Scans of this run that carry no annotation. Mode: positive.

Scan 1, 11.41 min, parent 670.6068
123.923 [16]
124.073 [17]
149.034 [15]
157.126 [16]
174.090 [15]
206.884 [18]
216.116 [15]
231.111 [15]
283.252 [25]
309.283 [15]
311.283 [29]
511.380 [15]
667.557 [21]
670.611 [100]

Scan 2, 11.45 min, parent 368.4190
82.927 [22]
90.954 [13]
117.053 [15]
152.007 [12]
176.065 [13]
233.089 [14]
266.725 [16]
280.109 [13]
301.763 [16]
325.323 [12]
365.157 [13]
365.324 [19]
366.396 [15]
368.418 [100]

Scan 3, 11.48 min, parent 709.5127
87.047 [19]
210.102 [24]
440.191 [18]
495.265 [42]
496.265 [34]
551.326 [61]
552.325 [53]
553.324 [28]
607.388 [100]
608.397 [57]
663.451 [74]
664.460 [43]
665.453 [22]
705.522 [19]

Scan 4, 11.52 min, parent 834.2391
124.072 [19]
166.083 [46]
168.102 [24]
173.067 [30]
225.032 [18]
239.087 [51]
240.090 [27]
295.098 [22]
299.055 [39]
355.065 [100]
356.066 [26]
359.022 [39]
417.039 [24]
831.590 [19]

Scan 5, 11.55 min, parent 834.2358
166.086 [52]
167.084 [41]
172.058 [25]
173.066 [29]
239.086 [71]
240.086 [30]
299.057 [55]
300.052 [42]
301.052 [36]
355.064 [100]
356.063 [37]
357.061 [46]
359.025 [44]
429.086 [29]

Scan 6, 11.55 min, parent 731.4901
87.959 [16]
147.004 [33]
183.198 [17]
193.179 [18]
216.905 [20]
244.153 [16]
323.901 [16]
361.221 [17]
408.955 [17]
447.297 [18]
670.619 [21]
686.442 [52]
687.441 [100]
688.446 [33]

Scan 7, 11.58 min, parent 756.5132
97.059 [27]
181.036 [29]
225.039 [29]
239.088 [29]
253.062 [100]
271.078 [33]
299.052 [74]
300.052 [49]
359.019 [46]
415.031 [32]
663.455 [26]
711.378 [43]
712.377 [64]
713.386 [40]

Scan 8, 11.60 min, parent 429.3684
91.041 [13]
131.070 [13]
137.082 [22]
164.071 [46]
164.099 [13]
165.077 [100]
176.964 [15]
190.091 [13]
201.109 [12]
205.111 [30]
219.129 [13]
226.943 [12]
319.177 [12]
427.305 [19]

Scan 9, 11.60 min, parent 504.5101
127.135 [39]
167.031 [40]
252.230 [41]
256.257 [62]
268.286 [66]
270.306 [58]
284.287 [71]
314.972 [45]
348.167 [41]
363.283 [39]
377.206 [41]
501.389 [51]
502.500 [88]
504.509 [100]

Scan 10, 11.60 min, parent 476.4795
65.992 [24]
148.069 [29]
162.056 [31]
176.053 [24]
184.879 [33]
204.055 [23]
216.911 [29]
252.220 [27]
252.258 [24]
256.259 [27]
280.999 [27]
347.166 [24]
474.470 [35]
476.479 [100]

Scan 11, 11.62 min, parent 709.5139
495.264 [39]
496.258 [18]
551.323 [52]
552.328 [51]
553.336 [32]
590.483 [23]
591.492 [18]
607.386 [100]
608.392 [56]
663.448 [43]
664.451 [36]
705.512 [20]
705.549 [15]
706.516 [21]

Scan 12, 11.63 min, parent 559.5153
107.067 [7]
127.076 [6]
129.088 [8]
137.120 [6]
255.219 [6]
269.238 [7]
270.142 [6]
283.179 [7]
288.956 [6]
294.961 [7]
297.994 [6]
337.135 [6]
343.218 [6]
559.521 [100]

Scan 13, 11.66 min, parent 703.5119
136.996 [4]
158.950 [4]
216.915 [5]
225.064 [4]
253.060 [10]
254.069 [6]
309.127 [4]
355.065 [6]
479.251 [5]
592.388 [12]
593.404 [5]
685.432 [4]
686.514 [6]
703.510 [100]

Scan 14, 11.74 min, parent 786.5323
123.078 [15]
124.072 [100]
124.097 [4]
125.066 [14]
125.833 [4]
153.178 [4]
184.060 [4]
208.876 [4]
279.078 [4]
377.214 [4]
403.011 [4]
619.502 [4]
669.554 [6]
671.564 [5]

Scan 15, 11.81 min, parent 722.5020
359.211 [12]
439.197 [11]
495.263 [46]
496.267 [20]
551.328 [60]
552.329 [28]
553.335 [14]
563.375 [10]
607.386 [87]
608.390 [27]
663.452 [36]
664.464 [35]
685.437 [100]
686.444 [13]

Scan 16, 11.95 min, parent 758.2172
167.041 [27]
181.037 [48]
239.085 [58]
271.072 [30]
299.055 [96]
300.053 [100]
355.061 [43]
359.024 [52]
360.021 [31]
361.024 [28]
415.040 [43]
416.031 [35]
429.079 [60]
430.084 [33]

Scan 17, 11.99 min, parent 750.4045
84.061 [12]
120.962 [16]
124.073 [12]
181.033 [13]
226.942 [37]
242.283 [14]
385.167 [12]
709.378 [100]
709.470 [13]
710.375 [44]
711.384 [62]
712.377 [39]
747.553 [13]
748.495 [19]

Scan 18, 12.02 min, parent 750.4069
127.036 [11]
200.110 [9]
244.156 [11]
252.265 [11]
258.158 [10]
310.278 [9]
551.326 [12]
577.389 [10]
613.391 [10]
709.377 [100]
710.379 [43]
711.379 [32]
712.378 [15]
727.511 [10]

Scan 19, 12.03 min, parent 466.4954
110.088 [9]
134.987 [12]
176.051 [9]
200.195 [8]
214.207 [10]
227.209 [9]
256.264 [8]
270.272 [11]
270.313 [9]
284.848 [9]
326.334 [10]
423.189 [8]
464.514 [9]
466.499 [100]

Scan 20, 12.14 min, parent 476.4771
80.931 [33]
95.065 [32]
103.991 [38]
131.072 [37]
134.989 [29]
149.118 [31]
206.079 [32]
228.222 [57]
229.031 [30]
256.256 [69]
354.382 [32]
408.437 [37]
473.502 [32]
476.480 [100]

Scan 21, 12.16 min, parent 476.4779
57.086 [26]
123.065 [22]
134.992 [32]
158.950 [22]
204.052 [37]
228.221 [45]
256.253 [47]
278.154 [23]
287.005 [23]
334.348 [23]
343.207 [21]
444.389 [24]
473.480 [31]
476.476 [100]

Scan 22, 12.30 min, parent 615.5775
134.988 [12]
166.990 [13]
194.012 [12]
251.245 [12]
265.153 [14]
301.054 [25]
304.005 [13]
326.963 [13]
357.071 [20]
359.048 [12]
379.363 [13]
415.035 [12]
420.998 [22]
615.574 [100]

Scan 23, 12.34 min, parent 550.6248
106.937 [5]
150.938 [4]
226.244 [5]
254.276 [9]
271.309 [5]
272.309 [5]
284.286 [5]
296.293 [10]
298.343 [4]
452.475 [5]
494.567 [5]
508.541 [7]
548.572 [20]
550.625 [100]

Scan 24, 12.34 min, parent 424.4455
80.927 [13]
97.090 [13]
125.922 [13]
134.972 [13]
163.964 [13]
184.879 [13]
185.875 [13]
200.187 [14]
213.101 [13]
273.261 [15]
293.917 [15]
357.140 [16]
365.188 [13]
424.445 [100]

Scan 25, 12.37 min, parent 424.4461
82.925 [13]
93.054 [12]
105.015 [16]
152.982 [13]
173.163 [14]
180.979 [17]
228.219 [21]
233.013 [13]
269.264 [13]
284.193 [12]
295.142 [13]
305.105 [16]
317.280 [13]
424.447 [100]

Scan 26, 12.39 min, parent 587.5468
124.069 [5]
206.885 [4]
255.219 [6]
256.265 [4]
263.947 [6]
266.842 [4]
308.287 [5]
334.305 [5]
336.821 [4]
451.005 [5]
468.498 [5]
517.508 [4]
525.215 [4]
587.546 [100]

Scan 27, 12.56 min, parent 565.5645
89.042 [11]
240.267 [12]
247.854 [10]
254.277 [11]
281.287 [21]
282.271 [100]
283.276 [14]
284.285 [13]
299.299 [34]
300.301 [40]
310.305 [88]
311.309 [13]
327.332 [15]
563.378 [11]

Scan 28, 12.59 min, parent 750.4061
184.060 [21]
200.090 [19]
216.913 [22]
218.113 [17]
271.248 [16]
298.286 [18]
309.269 [19]
631.425 [18]
659.767 [17]
709.380 [75]
710.382 [19]
711.383 [100]
712.393 [18]
747.581 [40]

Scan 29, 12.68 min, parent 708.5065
302.008 [12]
305.924 [12]
439.187 [15]
495.265 [36]
496.267 [24]
551.324 [74]
552.334 [24]
566.230 [14]
607.387 [74]
608.389 [22]
609.390 [27]
663.455 [100]
664.450 [31]
705.535 [17]

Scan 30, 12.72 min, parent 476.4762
85.079 [23]
102.072 [23]
103.989 [26]
111.097 [26]
162.986 [25]
185.880 [26]
228.220 [44]
228.246 [28]
256.257 [51]
283.145 [25]
284.279 [39]
311.285 [27]
434.069 [32]
476.474 [100]

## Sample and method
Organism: Homo sapiens
MS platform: maXis
Run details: method: C18 reversed-phase, positive ESI, maXis qTOF; material: sputum
Data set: Cross Sectional CF Sputum Samples
